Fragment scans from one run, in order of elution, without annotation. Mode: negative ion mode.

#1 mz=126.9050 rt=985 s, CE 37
MZ:
126.9051
height:
100

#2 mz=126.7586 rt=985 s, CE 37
MZ:
126.9051, 127.0514
height:
100, 1

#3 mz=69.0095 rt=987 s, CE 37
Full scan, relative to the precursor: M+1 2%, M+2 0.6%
MZ:
69.0095
height:
100

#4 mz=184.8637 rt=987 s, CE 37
MZ:
126.9052, 184.8637
height:
100, 39

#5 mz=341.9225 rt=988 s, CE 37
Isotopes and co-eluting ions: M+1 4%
MZ:
126.9051
height:
100

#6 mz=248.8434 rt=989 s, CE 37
MZ:
98.9491, 248.8435, 126.9051, 112.9858
height:
100, 15, 12, 7

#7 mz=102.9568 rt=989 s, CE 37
MZ:
59.0137
height:
100

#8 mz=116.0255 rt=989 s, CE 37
MZ:
116.0257, 89.0146, 71.2284, 106.5861, 78.3249, 54.9383
height:
100, 79, 23, 5, 4, 4

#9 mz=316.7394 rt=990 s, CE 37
MZ:
316.7396, 126.9054, 112.9860, 72.0921, 314.3390, 86.9313, 191.1572
height:
100, 36, 29, 8, 4, 4, 4

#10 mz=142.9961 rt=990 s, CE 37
MZ:
75.0088, 116.0257, 134.9864
height:
100, 10, 9

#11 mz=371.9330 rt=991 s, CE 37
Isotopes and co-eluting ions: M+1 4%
MZ:
126.9050
height:
100

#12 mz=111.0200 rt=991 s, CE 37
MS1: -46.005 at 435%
MZ:
111.0199, 72.4940, 81.7997, 64.0188, 73.4073, 67.4921, 50.2171
height:
100, 55, 51, 47, 47, 45, 43

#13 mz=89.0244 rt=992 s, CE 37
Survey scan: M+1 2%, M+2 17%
MZ:
89.0245, 76.8197, 67.0561
height:
100, 8, 7

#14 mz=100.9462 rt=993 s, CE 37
MZ:
100.9462, 84.9513
height:
100, 5

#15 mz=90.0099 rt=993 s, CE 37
MZ:
90.0099, 72.5088, 65.4503
height:
100, 23, 13

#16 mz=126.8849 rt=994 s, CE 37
MZ:
126.9051
height:
100

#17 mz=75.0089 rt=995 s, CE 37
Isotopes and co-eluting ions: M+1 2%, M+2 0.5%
MZ:
75.0087, 72.9931
height:
100, 7

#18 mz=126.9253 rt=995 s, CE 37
MZ:
126.9051, 127.0495
height:
100, 1

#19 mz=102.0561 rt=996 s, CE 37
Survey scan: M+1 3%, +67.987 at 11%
MZ:
102.0564, 72.5970, 85.1429, 98.4194, 66.7495, 78.7604, 65.6460
height:
100, 24, 14, 13, 13, 11, 11

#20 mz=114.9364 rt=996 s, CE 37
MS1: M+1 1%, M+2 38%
MZ:
114.9364, 72.3531, 89.6441, 76.3284, 53.5416
height:
100, 4, 2, 2, 2

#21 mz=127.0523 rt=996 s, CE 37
MZ:
126.9051, 127.0515
height:
100, 1

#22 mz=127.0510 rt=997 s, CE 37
MZ:
126.9049, 127.0486
height:
100, 1

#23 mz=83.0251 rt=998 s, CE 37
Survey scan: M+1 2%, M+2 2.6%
MZ:
83.0251, 71.9850, 53.7451, 57.5845, 64.6846, 78.4967, 69.9962
height:
100, 4, 2, 2, 2, 2, 2

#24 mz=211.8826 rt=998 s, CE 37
MZ:
126.9050, 211.8831
height:
100, 11

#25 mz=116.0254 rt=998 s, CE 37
MZ:
73.0294, 90.0097
height:
100, 46

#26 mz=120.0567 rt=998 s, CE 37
MZ:
120.0566, 75.0134, 59.9348, 89.9578
height:
100, 6, 6, 6

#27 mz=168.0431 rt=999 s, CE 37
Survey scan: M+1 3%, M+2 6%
MZ:
78.9591, 168.0435
height:
100, 5

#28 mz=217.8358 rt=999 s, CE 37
MZ:
217.8359, 126.9052, 88.5363, 131.6893, 101.1408, 126.8168, 53.6865
height:
100, 43, 4, 4, 3, 3, 3

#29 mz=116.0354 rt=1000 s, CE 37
MZ:
89.0148, 65.0147, 75.9604
height:
100, 9, 6

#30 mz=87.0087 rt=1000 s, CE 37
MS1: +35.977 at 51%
MZ:
71.0264, 73.0990, 57.2104, 65.4737
height:
100, 16, 15, 15

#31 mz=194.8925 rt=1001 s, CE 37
MZ:
126.9051
height:
100

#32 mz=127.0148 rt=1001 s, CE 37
MZ:
126.9052, 127.0513
height:
100, 1

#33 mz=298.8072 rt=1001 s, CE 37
MZ:
126.9050, 77.9720, 185.1398, 162.0534, 78.0041, 174.1446
height:
100, 25, 25, 24, 23, 22

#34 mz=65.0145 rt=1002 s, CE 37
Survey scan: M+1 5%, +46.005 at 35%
MZ:
65.0145, 64.0067
height:
100, 6

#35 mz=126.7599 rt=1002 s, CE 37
MZ:
126.9049
height:
100

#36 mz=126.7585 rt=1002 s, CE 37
MZ:
126.9051
height:
100

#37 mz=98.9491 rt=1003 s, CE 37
MZ:
98.9491, 82.9542
height:
100, 4

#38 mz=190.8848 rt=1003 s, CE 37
MZ:
190.8850, 174.8898, 122.9851, 115.9448
height:
100, 37, 2, 2

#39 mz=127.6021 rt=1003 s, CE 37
MZ:
53.5833, 74.6304, 87.4178, 93.3956, 80.8524
height:
100, 100, 94, 92, 91

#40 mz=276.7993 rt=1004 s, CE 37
MZ:
126.9052, 276.7996
height:
100, 88

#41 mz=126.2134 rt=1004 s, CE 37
MZ:
71.6491, 126.2098, 71.6455, 116.2132, 51.9409, 65.2252, 59.8656
height:
100, 73, 52, 36, 31, 31, 29

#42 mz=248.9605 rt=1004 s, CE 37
MZ:
98.9491, 112.9857, 126.9052
height:
100, 17, 11

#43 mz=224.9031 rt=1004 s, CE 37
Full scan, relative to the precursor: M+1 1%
MZ:
126.9050
height:
100

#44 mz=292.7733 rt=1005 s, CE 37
MZ:
126.9050, 292.7739
height:
100, 27

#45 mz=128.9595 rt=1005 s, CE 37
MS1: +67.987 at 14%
MZ:
100.4558, 100.2714, 111.7230, 121.8003, 80.4171
height:
100, 90, 89, 86, 81

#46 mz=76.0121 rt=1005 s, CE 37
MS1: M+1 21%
MZ:
76.0123, 64.2287
height:
100, 9

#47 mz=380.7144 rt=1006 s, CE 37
MZ:
126.9050, 380.7147
height:
100, 14

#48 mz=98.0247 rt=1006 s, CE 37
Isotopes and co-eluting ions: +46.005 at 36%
MZ:
98.0246, 80.3339, 67.3596, 50.8674, 56.7023
height:
100, 68, 61, 56, 54

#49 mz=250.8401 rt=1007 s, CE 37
MZ:
100.9461, 126.9052, 250.8411, 71.4920
height:
100, 15, 10, 9

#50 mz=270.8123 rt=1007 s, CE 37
MZ:
126.9053
height:
100

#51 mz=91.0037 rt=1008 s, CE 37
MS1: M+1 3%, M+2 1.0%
MZ:
71.0357, 87.6066, 64.4539
height:
100, 14, 12

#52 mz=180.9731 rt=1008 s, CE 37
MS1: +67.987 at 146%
MZ:
112.9858, 59.0137, 164.8031
height:
100, 17, 15

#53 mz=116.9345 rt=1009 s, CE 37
MZ:
116.9348, 73.0295, 90.0097, 81.1060, 79.8951
height:
100, 59, 30, 5, 5

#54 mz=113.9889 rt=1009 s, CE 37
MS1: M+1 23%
MZ:
52.7933, 84.8218
height:
100, 98

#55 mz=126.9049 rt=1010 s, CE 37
MZ:
126.9050
height:
100

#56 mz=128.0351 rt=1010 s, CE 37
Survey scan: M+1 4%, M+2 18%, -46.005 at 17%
MZ:
128.0353, 72.2852, 117.5342, 61.8652, 55.7036, 59.4117, 82.4992, 106.3318, 65.7987
height:
100, 10, 8, 8, 8, 7, 7, 7, 7

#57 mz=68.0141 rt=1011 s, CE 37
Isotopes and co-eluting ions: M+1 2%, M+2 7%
MZ:
68.0141, 50.0033
height:
100, 91

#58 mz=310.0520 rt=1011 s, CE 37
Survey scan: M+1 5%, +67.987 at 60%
MZ:
126.9049, 102.0560, 170.0431, 174.0771, 75.8901, 308.0762, 268.1813
height:
100, 20, 19, 7, 5, 5, 5

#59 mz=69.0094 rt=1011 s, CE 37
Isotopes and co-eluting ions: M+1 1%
MZ:
69.0095, 51.0066, 55.4752, 64.9810, 63.3372, 61.2690
height:
100, 3, 2, 2, 2, 2

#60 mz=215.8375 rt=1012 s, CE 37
MZ:
215.8378, 126.9050
height:
100, 47

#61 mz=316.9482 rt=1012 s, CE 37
MZ:
112.9857, 126.9051, 72.4652, 108.7539, 91.4001, 54.3971, 66.8565, 187.4149, 50.6185
height:
100, 51, 10, 5, 5, 5, 5, 5, 4

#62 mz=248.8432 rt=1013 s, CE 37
MZ:
98.9491, 248.8435, 126.9051, 112.9858
height:
100, 20, 10, 7

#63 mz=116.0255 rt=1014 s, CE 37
MZ:
116.0255, 89.0146, 72.1061, 68.6312, 81.2629
height:
100, 93, 11, 5, 5

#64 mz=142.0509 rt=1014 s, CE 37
MZ:
87.4071
height:
100

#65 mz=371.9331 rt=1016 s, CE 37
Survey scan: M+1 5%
MZ:
126.9051
height:
100

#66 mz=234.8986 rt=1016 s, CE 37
MZ:
126.9052, 85.0046, 72.7373, 94.9699, 75.4063, 67.1255
height:
100, 29, 11, 6, 6, 5

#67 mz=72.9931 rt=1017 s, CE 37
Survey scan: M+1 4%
MZ:
72.9932, 58.4393, 65.0372, 59.6012, 53.8416
height:
100, 89, 86, 83, 82

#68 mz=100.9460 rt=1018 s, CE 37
MZ:
100.9461, 84.9512
height:
100, 4

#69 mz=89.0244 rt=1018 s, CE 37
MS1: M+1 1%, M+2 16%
MZ:
89.0244, 83.4268, 59.1165, 57.4380, 62.2075, 57.0824
height:
100, 7, 6, 5, 5, 5

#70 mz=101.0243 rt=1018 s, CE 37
MZ:
84.9511
height:
100

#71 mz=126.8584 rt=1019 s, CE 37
MZ:
126.9050, 127.0514
height:
100, 1

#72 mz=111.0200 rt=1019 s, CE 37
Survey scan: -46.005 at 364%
MZ:
111.0202, 64.0189, 52.0069
height:
100, 63, 44

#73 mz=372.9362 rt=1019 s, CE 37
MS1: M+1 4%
MZ:
126.9050, 71.1015, 71.1053
height:
100, 13, 5

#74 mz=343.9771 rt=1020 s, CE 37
MZ:
98.9492, 126.9052, 107.1705, 125.6450, 63.1355, 78.6439, 158.3915, 305.9225, 53.2055, 62.8014
height:
100, 14, 12, 11, 11, 10, 10, 10, 10, 9

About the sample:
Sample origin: Mus musculus
MS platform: Thermo Q Exactive Plus Orbitrap
Study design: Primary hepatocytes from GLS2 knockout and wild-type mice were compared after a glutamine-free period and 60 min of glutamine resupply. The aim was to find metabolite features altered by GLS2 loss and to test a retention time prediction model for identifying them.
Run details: genotype: GLS2 knockout; time: 60 min after glutamine; material: primary hepatocytes; treatment: 5 mM glutamine resupply after glutamine-free medium; chromatography: Other; HILICpak VT50 2D column (150 mm x 2.0 mm, 5 µm particle size, Shodex, Japan)
Data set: GLS2KO vs WT mouse hepatocytes
